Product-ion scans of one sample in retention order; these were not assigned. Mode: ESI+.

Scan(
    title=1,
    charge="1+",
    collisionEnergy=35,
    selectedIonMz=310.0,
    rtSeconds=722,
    mass_to_charge=[180.0,233.8,241.9,251.8,263.7,264.8,267.6,281.8,286.1,291.8,292.9,309.6],
    ab=[1,1,1,1,1,1,2,1,1,1,1,100]
)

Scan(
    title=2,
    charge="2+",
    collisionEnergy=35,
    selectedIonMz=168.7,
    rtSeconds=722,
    mass_to_charge=[168.4],
    ab=[100]
)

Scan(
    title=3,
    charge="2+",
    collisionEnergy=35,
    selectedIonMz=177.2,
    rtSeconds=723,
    mass_to_charge=[168.4,176.9,177.5],
    ab=[1,100,3]
)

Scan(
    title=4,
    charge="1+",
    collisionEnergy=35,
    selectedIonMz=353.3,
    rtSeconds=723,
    mass_to_charge=[334.8,336.1,353.0],
    ab=[1,1,100]
)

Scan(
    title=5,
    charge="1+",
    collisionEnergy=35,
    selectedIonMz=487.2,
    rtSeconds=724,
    mass_to_charge=[324.8,440.7],
    ab=[100,4]
)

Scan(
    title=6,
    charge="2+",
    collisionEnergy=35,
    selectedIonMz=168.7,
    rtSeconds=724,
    mass_to_charge=[168.4],
    ab=[100]
)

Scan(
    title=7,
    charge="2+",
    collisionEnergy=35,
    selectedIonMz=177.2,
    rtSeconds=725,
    mass_to_charge=[168.6,176.8],
    ab=[2,100]
)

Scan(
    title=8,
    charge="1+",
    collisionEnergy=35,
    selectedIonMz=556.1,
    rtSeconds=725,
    mass_to_charge=[272.8,283.7,393.6,416.8,434.0,434.7],
    ab=[74,19,100,4,5,28]
)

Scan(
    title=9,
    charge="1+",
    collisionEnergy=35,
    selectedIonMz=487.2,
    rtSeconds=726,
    mass_to_charge=[324.8,440.8,486.8],
    ab=[100,5,3]
)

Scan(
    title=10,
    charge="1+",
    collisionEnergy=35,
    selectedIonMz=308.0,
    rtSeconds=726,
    mass_to_charge=[265.7,266.7,289.8,307.7],
    ab=[2,1,1,100]
)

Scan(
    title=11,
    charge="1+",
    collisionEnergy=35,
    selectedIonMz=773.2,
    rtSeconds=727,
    mass_to_charge=[302.8,448.9,464.8,610.6,626.7],
    ab=[11,8,100,89,69]
)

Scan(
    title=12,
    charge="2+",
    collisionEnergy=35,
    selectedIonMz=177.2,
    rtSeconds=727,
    mass_to_charge=[168.4,176.9,177.5],
    ab=[1,100,2]
)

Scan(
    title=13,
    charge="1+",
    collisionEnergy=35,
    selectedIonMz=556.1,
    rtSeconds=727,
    mass_to_charge=[272.8,283.8,393.6,416.9,434.5],
    ab=[73,22,100,4,33]
)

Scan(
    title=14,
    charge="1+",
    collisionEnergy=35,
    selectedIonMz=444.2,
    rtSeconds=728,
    mass_to_charge=[146.7,187.8,281.8,282.9,290.9,308.6,443.9],
    ab=[9,1,20,1,1,6,100]
)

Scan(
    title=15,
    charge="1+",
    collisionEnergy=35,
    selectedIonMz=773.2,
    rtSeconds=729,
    mass_to_charge=[302.8,448.9,464.8,610.7,626.6],
    ab=[10,10,100,93,71]
)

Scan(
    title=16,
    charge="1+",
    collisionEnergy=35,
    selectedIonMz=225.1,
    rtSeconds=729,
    mass_to_charge=[206.8,224.7],
    ab=[14,100]
)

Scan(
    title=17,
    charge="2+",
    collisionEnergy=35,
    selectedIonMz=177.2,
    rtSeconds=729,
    mass_to_charge=[168.3,176.8,177.5,202.9],
    ab=[1,100,5,1]
)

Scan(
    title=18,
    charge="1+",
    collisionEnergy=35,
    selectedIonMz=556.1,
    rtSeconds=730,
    mass_to_charge=[272.8,283.8,393.6,416.8,434.0,434.7],
    ab=[95,22,100,4,4,29]
)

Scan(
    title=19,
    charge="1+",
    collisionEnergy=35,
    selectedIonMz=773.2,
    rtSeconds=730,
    mass_to_charge=[302.8,448.9,464.8,610.6,626.0,626.7],
    ab=[14,11,100,95,5,64]
)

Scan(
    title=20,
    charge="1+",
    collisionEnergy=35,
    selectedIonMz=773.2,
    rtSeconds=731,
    mass_to_charge=[302.8,303.8,448.9,449.9,464.7,465.8,610.8,611.8,626.6,627.7],
    ab=[12,6,5,11,52,85,28,100,22,74]
)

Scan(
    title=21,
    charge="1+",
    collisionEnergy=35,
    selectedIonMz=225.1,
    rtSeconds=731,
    mass_to_charge=[206.8],
    ab=[100]
)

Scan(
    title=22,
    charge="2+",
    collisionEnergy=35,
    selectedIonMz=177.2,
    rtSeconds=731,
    mass_to_charge=[168.4,169.0,176.8,177.4],
    ab=[1,1,100,8]
)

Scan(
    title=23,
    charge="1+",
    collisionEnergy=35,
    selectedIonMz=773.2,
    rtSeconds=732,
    mass_to_charge=[302.8,448.9,464.8,610.6,626.6],
    ab=[11,10,100,97,70]
)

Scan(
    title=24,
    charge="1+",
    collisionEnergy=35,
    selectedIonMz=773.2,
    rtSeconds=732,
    mass_to_charge=[302.8,303.9,448.8,450.0,464.8,465.8,610.8,611.7,626.9,627.7],
    ab=[10,9,6,9,59,89,38,100,34,66]
)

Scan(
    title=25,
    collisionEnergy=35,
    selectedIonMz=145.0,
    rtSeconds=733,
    mass_to_charge=[126.7,144.7],
    ab=[2,100]
)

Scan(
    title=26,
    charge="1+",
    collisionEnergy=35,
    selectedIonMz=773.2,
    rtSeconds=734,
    mass_to_charge=[302.8,448.8,464.7,610.6,626.6],
    ab=[12,9,100,95,73]
)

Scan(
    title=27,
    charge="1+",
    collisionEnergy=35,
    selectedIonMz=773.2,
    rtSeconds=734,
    mass_to_charge=[302.8,303.8,448.8,449.8,464.7,465.7,610.8,611.7,626.7,627.7],
    ab=[11,7,7,8,55,90,33,100,21,80]
)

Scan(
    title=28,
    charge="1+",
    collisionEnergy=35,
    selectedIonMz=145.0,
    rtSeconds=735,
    mass_to_charge=[126.7,144.8],
    ab=[1,100]
)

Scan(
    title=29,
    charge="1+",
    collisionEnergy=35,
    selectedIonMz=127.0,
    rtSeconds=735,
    mass_to_charge=[81.1,116.9,117.9,126.8],
    ab=[1,1,1,100]
)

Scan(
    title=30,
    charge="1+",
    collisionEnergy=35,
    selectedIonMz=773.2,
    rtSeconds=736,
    mass_to_charge=[302.9,449.0,464.8,610.1,610.7,626.7],
    ab=[12,8,100,8,87,71]
)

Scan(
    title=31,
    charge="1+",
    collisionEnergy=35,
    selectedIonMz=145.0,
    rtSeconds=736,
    mass_to_charge=[126.7,144.7],
    ab=[2,100]
)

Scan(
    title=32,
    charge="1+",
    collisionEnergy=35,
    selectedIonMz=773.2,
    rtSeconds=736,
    mass_to_charge=[302.8,303.7,449.0,449.9,464.8,465.8,610.9,611.7,626.7,627.7],
    ab=[13,7,7,8,56,87,42,100,26,72]
)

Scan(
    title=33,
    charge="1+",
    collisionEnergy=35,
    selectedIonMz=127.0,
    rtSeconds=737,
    mass_to_charge=[126.8],
    ab=[100]
)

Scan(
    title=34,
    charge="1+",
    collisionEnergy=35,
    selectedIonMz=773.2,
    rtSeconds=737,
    mass_to_charge=[302.8,448.8,464.8,610.7,626.7],
    ab=[11,11,100,96,73]
)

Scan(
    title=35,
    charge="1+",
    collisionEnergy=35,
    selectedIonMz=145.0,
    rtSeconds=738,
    mass_to_charge=[126.7,144.8],
    ab=[1,100]
)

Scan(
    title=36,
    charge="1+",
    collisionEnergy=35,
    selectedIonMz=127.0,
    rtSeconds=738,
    mass_to_charge=[117.9,126.8],
    ab=[1,100]
)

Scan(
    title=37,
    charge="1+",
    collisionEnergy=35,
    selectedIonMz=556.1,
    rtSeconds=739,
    mass_to_charge=[272.8,393.6,434.7],
    ab=[100,10,17]
)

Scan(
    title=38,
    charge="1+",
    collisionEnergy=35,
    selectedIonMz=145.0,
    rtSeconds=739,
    mass_to_charge=[126.7,144.7],
    ab=[1,100]
)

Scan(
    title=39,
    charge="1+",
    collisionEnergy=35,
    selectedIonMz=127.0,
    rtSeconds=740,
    mass_to_charge=[82.9,117.8,126.8],
    ab=[1,1,100]
)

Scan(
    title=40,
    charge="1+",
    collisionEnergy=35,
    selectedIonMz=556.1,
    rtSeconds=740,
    mass_to_charge=[272.7,393.6,434.7],
    ab=[100,9,20]
)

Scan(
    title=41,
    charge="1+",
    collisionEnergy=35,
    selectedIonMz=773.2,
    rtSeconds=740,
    mass_to_charge=[302.8,448.8,464.8,610.6,626.6],
    ab=[10,8,100,86,67]
)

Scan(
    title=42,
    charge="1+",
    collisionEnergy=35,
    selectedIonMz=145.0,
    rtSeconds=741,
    mass_to_charge=[144.6],
    ab=[100]
)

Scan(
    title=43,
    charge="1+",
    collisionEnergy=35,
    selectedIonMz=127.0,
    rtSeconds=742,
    mass_to_charge=[96.9,109.9,126.8],
    ab=[1,1,100]
)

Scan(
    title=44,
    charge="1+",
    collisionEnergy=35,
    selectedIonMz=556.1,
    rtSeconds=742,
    mass_to_charge=[272.8,393.6,434.6],
    ab=[100,7,30]
)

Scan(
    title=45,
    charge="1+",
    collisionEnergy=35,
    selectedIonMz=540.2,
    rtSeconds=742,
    mass_to_charge=[198.8,324.8,342.6,359.4,360.4,522.1],
    ab=[10,4,5,7,100,30]
)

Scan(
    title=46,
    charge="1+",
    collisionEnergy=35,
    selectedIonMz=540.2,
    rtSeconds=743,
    mass_to_charge=[198.8,324.7,342.7,360.4,522.2],
    ab=[9,4,4,100,34]
)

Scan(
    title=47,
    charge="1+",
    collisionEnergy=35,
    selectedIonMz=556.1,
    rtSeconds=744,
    mass_to_charge=[272.8,393.6,434.7],
    ab=[100,9,56]
)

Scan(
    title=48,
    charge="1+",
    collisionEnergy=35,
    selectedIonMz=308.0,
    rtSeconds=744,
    mass_to_charge=[243.8,244.9,249.9,262.1,262.9,265.6,266.8,271.7,272.8,279.7,289.8,290.7,307.7],
    ab=[1,1,1,1,1,1,1,1,1,1,1,1,100]
)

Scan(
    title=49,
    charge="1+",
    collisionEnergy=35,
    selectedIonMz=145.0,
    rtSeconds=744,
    mass_to_charge=[81.0],
    ab=[100]
)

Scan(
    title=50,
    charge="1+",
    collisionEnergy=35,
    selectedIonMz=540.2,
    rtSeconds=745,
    mass_to_charge=[198.7,324.7,342.7,359.4,360.4,521.6,522.3],
    ab=[9,4,4,6,100,10,23]
)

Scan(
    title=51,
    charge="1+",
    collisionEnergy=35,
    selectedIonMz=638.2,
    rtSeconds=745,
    mass_to_charge=[192.7,422.6,427.7,440.6,601.6,620.0,637.9],
    ab=[100,9,5,28,5,5,4]
)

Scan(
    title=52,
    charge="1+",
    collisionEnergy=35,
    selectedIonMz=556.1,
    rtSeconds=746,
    mass_to_charge=[272.8,393.6,434.6],
    ab=[100,6,95]
)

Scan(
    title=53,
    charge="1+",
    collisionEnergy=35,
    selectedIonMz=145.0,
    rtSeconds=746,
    mass_to_charge=[126.7,144.7],
    ab=[1,100]
)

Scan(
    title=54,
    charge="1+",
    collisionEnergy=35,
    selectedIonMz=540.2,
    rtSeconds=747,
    mass_to_charge=[198.8,324.8,342.8,359.9,360.5,522.2],
    ab=[13,5,4,38,100,40]
)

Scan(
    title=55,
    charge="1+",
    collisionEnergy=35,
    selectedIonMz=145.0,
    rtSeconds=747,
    mass_to_charge=[116.1,140.8,144.8],
    ab=[1,1,100]
)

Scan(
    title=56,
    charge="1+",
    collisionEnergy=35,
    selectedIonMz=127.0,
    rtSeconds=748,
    mass_to_charge=[126.7],
    ab=[100]
)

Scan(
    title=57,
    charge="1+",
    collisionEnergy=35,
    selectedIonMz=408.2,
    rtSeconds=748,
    mass_to_charge=[210.8,228.7,389.7,390.4,407.8],
    ab=[7,100,5,19,6]
)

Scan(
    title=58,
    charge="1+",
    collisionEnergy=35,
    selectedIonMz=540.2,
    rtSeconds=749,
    mass_to_charge=[198.7,324.6,342.9,359.6,360.5,521.2,522.2],
    ab=[10,6,3,14,100,6,31]
)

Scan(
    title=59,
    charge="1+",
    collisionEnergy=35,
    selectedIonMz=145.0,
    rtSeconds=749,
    mass_to_charge=[126.7,144.7],
    ab=[1,100]
)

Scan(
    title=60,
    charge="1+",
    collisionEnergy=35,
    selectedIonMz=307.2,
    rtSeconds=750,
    mass_to_charge=[288.8,306.9],
    ab=[1,100]
)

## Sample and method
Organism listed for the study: Solanum lycopersicum
Mass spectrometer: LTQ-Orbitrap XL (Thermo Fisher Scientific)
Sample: dev stage: stage 4 fruit; ecotype: Micro-Tom; cultivar: Micro-Tom; organism: Solanum lycopersicum; tissue: fruit
Study: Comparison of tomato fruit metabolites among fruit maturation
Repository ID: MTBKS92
